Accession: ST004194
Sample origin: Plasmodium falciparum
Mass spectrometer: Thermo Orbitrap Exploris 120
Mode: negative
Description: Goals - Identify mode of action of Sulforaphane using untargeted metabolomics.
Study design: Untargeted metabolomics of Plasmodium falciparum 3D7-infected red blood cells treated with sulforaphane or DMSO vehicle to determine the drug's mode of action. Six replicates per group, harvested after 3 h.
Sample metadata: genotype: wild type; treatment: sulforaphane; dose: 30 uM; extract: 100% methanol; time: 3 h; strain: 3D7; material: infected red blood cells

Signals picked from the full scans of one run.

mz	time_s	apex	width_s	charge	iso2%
801.577	366	1.4e5	13	-	-
802.560	366	1.2e5	16	-	-
275.093	366	1.1e5	17	-	-
984.724	366	9.5e4	6	-	-
79.726	366	8.5e4	12	-	-
95.953	366	6.8e4	60	-	-
239.140	367	5.8e5	50	-	-
616.471	367	4.1e5	11	1	-
735.530	367	4.0e5	11	1	-
861.671	367	3.8e5	13	1	-
844.572	367	3.4e5	14	-	-
726.581	367	3.0e5	15	1	-
84.841	367	2.7e5	11	-	-
842.556	367	2.2e5	19	1	-
728.597	367	1.9e5	12	-	-
671.466	367	1.2e5	13	-	-
255.088	367	1.2e5	5	-	-
789.574	367	1.1e5	13	-	-
71.014	367	9.7e4	204	-	-
840.567	367	9.3e4	6	-	-
272.187	367	8.9e4	5	-	-
833.640	367	7.2e4	9	-	-
871.655	368	6.6e5	15	-	-
771.568	368	4.2e5	11	1	-
860.611	368	3.9e5	8	-	-
269.103	368	3.7e5	10	-	-
699.497	368	3.6e5	20	1	-
237.113	368	2.6e5	6	-	-
819.623	368	2.5e5	11	-	-
203.869	368	2.3e5	14	-	-
129.092	368	2.3e5	9	-	-
887.686	368	1.6e5	14	-	-
868.572	368	1.5e5	15	-	-
889.701	368	1.4e5	16	-	-
783.502	368	1.1e5	51	-	-
97.187	368	1.0e5	12	-	-
780.540	368	8.3e4	20	-	-
82.616	369	4.8e5	6	-	-
137.024	369	4.8e5	5	-	-
717.485	369	4.8e5	9	1	-
386.182	369	4.7e5	6	-	-
732.521	369	2.8e5	5	-	-
81.170	369	2.8e5	8	-	-
241.156	369	1.9e5	9	-	-
82.728	369	1.7e5	5	-	-
84.173	369	1.7e5	5	-	-
178.568	370	6.5e5	3	-	-
241.072	370	6.3e5	5	-	-
582.342	370	3.9e5	5	-	-
588.308	370	3.1e5	9	-	-
663.426	370	2.9e5	8	-	-
512.346	370	1.3e5	5	-	-
199.098	371	6.5e5	4	-	-
226.158	371	6.4e5	4	-	-
187.098	371	6.4e5	5	-	-
503.352	371	6.3e5	5	-	-
157.051	371	5.8e5	3	-	-
228.161	371	5.0e5	5	-	-
252.135	371	4.9e5	4	-	-
164.900	371	4.9e5	3	-	-
268.167	371	4.8e5	4	-	-
254.103	371	4.7e5	5	-	-
162.903	371	4.5e5	5	-	-
171.103	371	4.0e5	6	-	-
540.331	371	3.9e5	5	-	-
157.087	371	3.9e5	5	-	-
233.139	371	3.8e5	4	-	-
341.281	371	3.7e5	4	-	-
440.313	371	3.6e5	3	-	-
215.092	371	3.6e5	5	-	-
211.098	371	3.4e5	4	-	-
243.124	371	3.3e5	7	-	-
210.077	371	3.3e5	4	-	-
467.324	371	3.3e5	5	-	-
448.230	371	3.1e5	5	-	-
526.315	371	2.9e5	3	-	-
213.113	371	2.8e5	5	-	-
193.072	371	2.7e5	4	-	-
723.500	371	2.4e5	8	-	-
129.056	371	2.4e5	6	-	-
715.471	371	2.0e5	27	-	-
241.108	371	1.5e5	8	-	-
169.087	371	1.4e5	5	-	-
903.666	372	6.4e5	4	1	-
226.108	372	6.2e5	4	-	-
213.077	372	5.5e5	5	-	-
205.108	372	4.2e5	9	-	-
83.050	372	4.1e5	4	-	-
570.284	372	3.9e5	5	-	-
201.077	372	3.9e5	5	-	-
596.403	372	3.7e5	3	-	-
413.239	372	3.4e5	3	-	-
546.284	372	3.4e5	5	-	-
173.045	372	3.4e5	5	-	-
224.166	372	3.3e5	4	-	-
217.108	372	3.2e5	6	-	-
152.072	372	3.2e5	5	-	-
127.040	372	3.0e5	5	-	-
241.145	372	2.6e5	7	-	-
409.236	372	2.5e5	4	-	-
437.267	372	2.5e5	5	-	-
297.171	372	2.4e5	4	-	-
201.124	372	2.1e5	4	-	-
247.119	372	1.9e5	4	-	-
341.160	372	1.8e5	4	-	-
245.139	372	1.7e5	5	-	-
357.062	373	5.5e5	3	-	-
411.274	373	5.2e5	4	-	-
482.255	373	5.1e5	4	-	-
370.235	373	5.1e5	3	-	-
470.255	373	4.8e5	4	-	-
471.263	373	4.5e5	3	-	-
231.087	373	4.3e5	4	-	-
440.251	373	4.2e5	3	-	-
203.092	373	3.3e5	5	-	-
187.109	373	3.2e5	16	-	-
271.191	373	3.1e5	5	-	-
209.046	373	3.1e5	3	-	-
186.113	373	2.7e5	4	-	-
233.103	373	2.5e5	4	-	-
634.382	373	2.5e5	3	-	-
189.077	373	2.5e5	4	-	-
95.025	373	2.3e5	3	-	-
170.082	373	2.2e5	5	-	-
481.247	373	2.2e5	4	-	-
227.129	373	2.0e5	5	-	-
191.092	373	2.0e5	4	-	-
665.326	373	1.8e5	4	-	-
185.046	373	1.7e5	3	-	-
469.247	373	1.6e5	4	-	-
245.103	373	1.6e5	3	-	-
688.332	373	1.3e5	5	-	-
229.072	373	1.2e5	7	-	-
694.336	374	4.9e5	4	-	-
87.045	374	3.4e5	6	-	-
380.257	374	3.0e5	4	-	-
254.698	374	2.9e5	5	-	-
514.673	374	2.8e5	4	-	-
501.665	374	2.8e5	5	-	-
515.681	374	2.7e5	5	-	-
969.705	375	3.9e5	83	1	17
589.328	375	1.9e5	87	-	-
983.720	375	1.7e5	79	-	-
861.671	375	6.4e4	24	-	-
847.590	376	1.1e5	53	-	-
122.025	376	6.3e4	15	-	-
189.132	376	6.2e4	7	-	-
808.514	377	1.2e5	38	-	-
740.524	377	1.2e5	54	-	-
93.020	377	7.0e4	8	-	-
736.492	377	6.6e4	37	-	-
342.135	377	6.1e4	38	-	-
239.112	377	5.8e4	59	-	-
235.121	378	1.7e5	70	-	-
400.253	378	1.2e5	35	-	-
765.528	378	7.4e4	58	-	-
785.517	378	5.7e4	28	-	-
319.232	379	1.1e5	64	-	-
212.835	379	7.6e4	48	-	-
307.166	379	6.5e4	63	-	-
133.992	381	1.5e5	11	-	-
718.530	381	1.0e5	57	-	-
462.246	381	7.6e4	80	-	-
586.328	382	4.2e5	12	1	-
823.590	382	1.2e5	49	-	-
367.224	382	9.2e4	44	-	-
639.445	382	6.4e4	15	-	-
809.517	382	5.8e4	16	-	-
93.034	383	1.3e5	113	-	-
93.020	383	8.2e4	16	-	-
691.458	383	7.2e4	60	-	-
469.278	383	7.1e4	13	-	-
844.571	384	7.9e4	47	-	-
741.527	384	6.9e4	43	-	-
792.557	384	6.3e4	23	-	-
283.256	384	6.2e4	10	-	-
551.285	384	5.8e4	102	-	-
744.555	385	2.4e5	33	-	-
168.067	385	2.1e5	11	-	-
877.693	385	9.3e4	46	-	-
678.445	386	6.4e4	81	-	-
585.204	386	5.9e4	26	-	-
309.129	388	7.8e4	16	-	-
267.146	389	1.8e5	20	-	-
199.090	389	6.1e4	5	-	-
129.092	390	7.6e4	81	-	-
308.125	391	4.7e5	19	-	-
90.010	391	9.5e4	91	-	-
205.832	392	6.0e4	87	-	-
747.519	393	7.7e4	60	-	-
861.550	394	1.4e5	69	1	-
196.867	394	1.2e5	72	-	-
750.545	394	1.1e5	76	-	-
865.572	394	6.8e4	33	-	-
115.040	395	1.6e5	57	-	-
669.456	395	1.3e5	23	1	-
529.242	396	7.9e4	14	-	-
469.340	396	5.7e4	52	-	-
217.119	396	2.4e5	33	-	-
761.358	396	6.2e4	13	-	-
764.525	399	1.5e5	51	-	-
245.129	399	1.1e5	14	-	-
142.066	400	1.4e5	14	-	-
732.530	400	8.9e4	21	-	-
397.144	400	8.8e4	16	-	-
451.348	400	5.8e4	12	-	-
746.516	401	1.1e5	59	-	-
93.020	401	7.1e4	7	-	-
623.268	402	7.0e4	13	-	-
214.833	402	6.8e4	89	-	-
194.869	405	1.3e5	83	-	-
773.486	406	6.1e4	77	-	-
424.220	408	5.8e4	12	-	-
178.051	408	5.7e4	21	-	-
93.020	409	6.2e4	14	-	-
569.265	410	5.9e5	52	1	7
795.434	410	1.3e5	36	1	-
164.035	411	1.5e5	76	-	-
218.103	411	1.4e5	17	-	-
549.305	413	6.2e4	50	-	-
534.117	414	2.9e5	14	1	12
545.124	414	6.1e4	16	-	-
548.312	415	6.1e4	25	-	-
927.560	417	7.2e4	16	-	-
87.009	418	2.9e5	21	-	-
701.392	418	2.2e5	18	1	-
371.066	419	6.6e4	61	-	-
249.055	421	1.7e5	19	-	-
878.507	422	2.2e5	13	1	15
116.929	422	1.7e5	56	-	-
592.347	422	1.6e5	82	-	-
344.183	422	6.1e4	15	-	-
653.342	423	3.4e5	16	-	-
93.020	423	8.8e4	16	-	-
300.135	424	1.4e5	22	-	-
195.033	426	5.8e5	15	1	-
341.146	426	2.0e5	15	-	-
616.372	426	9.1e4	57	-	-
673.367	426	6.9e4	15	-	-
654.347	426	6.2e4	15	-	-
359.125	428	2.3e5	16	-	-
169.098	428	1.6e5	97	-	-
107.934	428	1.2e5	95	-	-
499.252	428	1.5e5	15	1	-
96.970	429	1.6e5	96	-	-
547.317	431	3.0e5	101	-	-
618.391	431	7.2e4	46	-	-
297.041	432	1.8e5	14	-	-
377.142	432	1.4e5	35	-	-
473.311	432	7.2e4	41	-	-
360.128	432	7.0e4	12	-	-
746.544	432	6.1e4	7	-	-
308.057	432	5.7e4	36	-	-
166.984	432	5.7e4	87	-	-
412.220	433	2.6e5	15	1	-
167.058	433	9.3e4	67	-	-
637.418	433	6.6e4	14	-	-
206.047	434	6.3e4	49	-	-
168.050	435	8.2e4	79	-	-
591.343	436	4.3e5	94	-	-
185.082	436	3.9e5	12	-	-
286.079	436	9.2e4	69	-	-
489.312	436	5.7e4	21	-	-
649.410	439	1.1e5	21	-	-
185.106	440	1.3e5	28	2	-
251.059	440	6.3e4	12	-	-
253.086	443	1.1e5	57	-	-
134.047	443	6.2e4	17	-	-
253.131	443	5.8e4	23	-	-
93.020	444	8.5e4	22	-	-
105.936	445	2.7e5	105	-	-
789.481	446	8.6e4	16	1	-
616.338	446	8.4e4	14	-	-
164.002	446	6.3e4	16	-	-
341.183	447	1.1e5	15	-	-
110.976	447	9.1e4	14	-	-
580.285	447	5.9e4	29	-	-
659.267	448	6.5e4	35	-	-
548.736	449	6.9e4	15	-	-
547.733	450	2.3e5	14	2	-
426.135	450	8.7e4	28	-	-
101.734	450	1.2e5	44	-	-
411.057	450	1.1e5	40	-	-
548.322	450	8.6e4	42	-	-
708.260	450	7.9e4	37	-	-
213.186	450	7.6e4	21	-	-
259.073	451	4.2e5	42	-	-
173.093	451	7.5e4	26	-	-
364.820	451	6.3e4	11	-	-
579.282	452	9.1e4	14	-	-
695.508	452	6.8e4	30	-	-
267.066	453	4.2e5	18	1	-
147.066	453	6.9e4	20	-	-
996.670	453	6.4e4	20	-	-
139.007	454	7.4e4	27	-	-
165.041	455	2.4e5	37	-	-
275.047	455	9.0e4	34	-	-
203.834	456	6.7e4	59	-	-
311.296	456	6.0e4	65	-	-
615.234	457	5.7e4	13	-	-
76.604	460	6.3e5	21	-	-
160.061	460	7.8e4	14	-	-
703.407	460	1.0e5	16	1	-
251.071	461	3.6e5	15	-	-
455.182	461	2.0e5	19	-	-
377.135	461	9.6e4	16	-	-
489.170	462	1.1e5	15	-	-
524.177	463	6.1e4	43	-	-
217.083	465	1.1e5	17	-	-
111.020	465	6.0e4	36	-	-
532.278	465	6.0e4	42	-	-
450.175	467	1.6e5	40	-	-
530.239	468	9.4e4	18	-	-
72.588	468	7.8e4	16	-	-
689.459	469	8.6e4	20	-	-
449.183	470	2.6e5	46	-	-
481.161	470	1.5e5	13	1	-
529.299	471	9.7e4	49	-	-
237.085	471	3.6e5	16	-	-
531.275	471	2.0e5	69	-	-
918.601	471	1.1e5	44	-	-
515.283	472	1.3e5	44	-	-
686.278	473	1.6e5	33	-	-
254.067	473	7.0e4	10	-	-
744.556	474	1.1e5	40	-	-
689.396	474	7.3e4	10	-	-
450.184	474	6.0e4	26	-	-
498.176	476	1.9e5	38	-	-
736.275	476	8.8e4	16	-	-
317.125	476	6.9e4	25	-	-
555.224	476	6.7e4	16	-	-
573.167	476	6.6e4	26	-	-
175.061	476	6.1e4	19	-	-
89.023	477	1.3e5	16	-	-
475.168	477	7.4e4	7	-	-
165.041	478	2.7e5	20	-	-
239.098	478	7.5e4	6	-	-
924.377	479	2.1e5	32	1	-
973.369	479	5.9e4	10	-	-
537.287	480	3.0e5	17	1	-
689.466	480	1.3e5	44	-	-
93.020	480	7.2e4	13	-	-
762.462	480	6.5e4	13	-	-
485.192	481	6.6e5	16	1	7
247.093	481	2.5e5	14	-	-
373.130	481	2.2e5	12	-	-
513.146	481	1.7e5	38	1	-
92.022	481	8.2e4	14	-	-
761.459	481	7.8e4	18	-	-
395.112	481	6.3e4	10	-	-
337.017	482	5.1e5	4	-	-
187.042	482	4.1e5	14	-	-
82.954	482	2.1e5	16	-	-
186.046	482	1.1e5	14	-	-
234.956	482	7.9e4	6	-	-
689.459	482	9.0e4	7	-	-
84.951	482	7.8e4	13	-	-
475.220	482	6.3e4	6	-	-
235.170	482	5.9e4	8	-	-
536.294	483	2.8e5	16	-	-
735.272	483	2.8e5	33	-	-
482.073	483	1.1e5	18	-	-
687.281	483	5.9e4	38	-	-
335.068	484	2.8e5	46	-	-
93.020	484	8.2e4	12	-	-
237.105	486	3.1e5	4	-	-
716.288	488	6.6e4	24	-	-
130.040	488	6.6e4	14	-	-
691.423	489	4.7e5	13	-	-
237.104	489	3.6e5	26	-	-
93.001	489	7.2e4	24	-	-
475.210	490	1.6e5	21	-	-
91.030	490	1.2e5	9	-	-
479.192	491	8.6e4	18	-	-
233.155	491	7.0e4	12	-	-
580.372	491	6.6e4	33	-	-
479.182	491	5.8e4	32	-	-
79.958	492	2.1e5	17	-	-
237.069	492	1.6e5	11	-	-
125.900	493	1.8e5	30	-	-
125.899	493	1.1e5	39	-	-
107.934	493	1.1e5	7	-	-
129.019	493	7.9e4	6	-	-
93.020	493	7.9e4	7	-	-
185.155	493	7.3e4	9	-	-
123.902	493	5.0e5	44	-	-
237.074	493	2.6e5	11	-	-
303.233	493	1.7e5	134	-	-
417.199	493	1.7e5	13	-	-
191.020	493	1.4e5	37	-	-
300.095	493	8.2e4	18	-	-
127.897	493	7.7e4	24	-	-
693.430	493	7.7e4	30	-	-
277.217	493	7.1e4	37	-	-
237.077	494	2.6e5	17	-	-
655.298	494	9.7e4	19	-	-
178.067	494	9.3e4	6	-	-
326.024	494	7.5e4	38	-	-
678.306	494	6.1e4	9	-	-
952.391	495	4.4e5	31	-	-
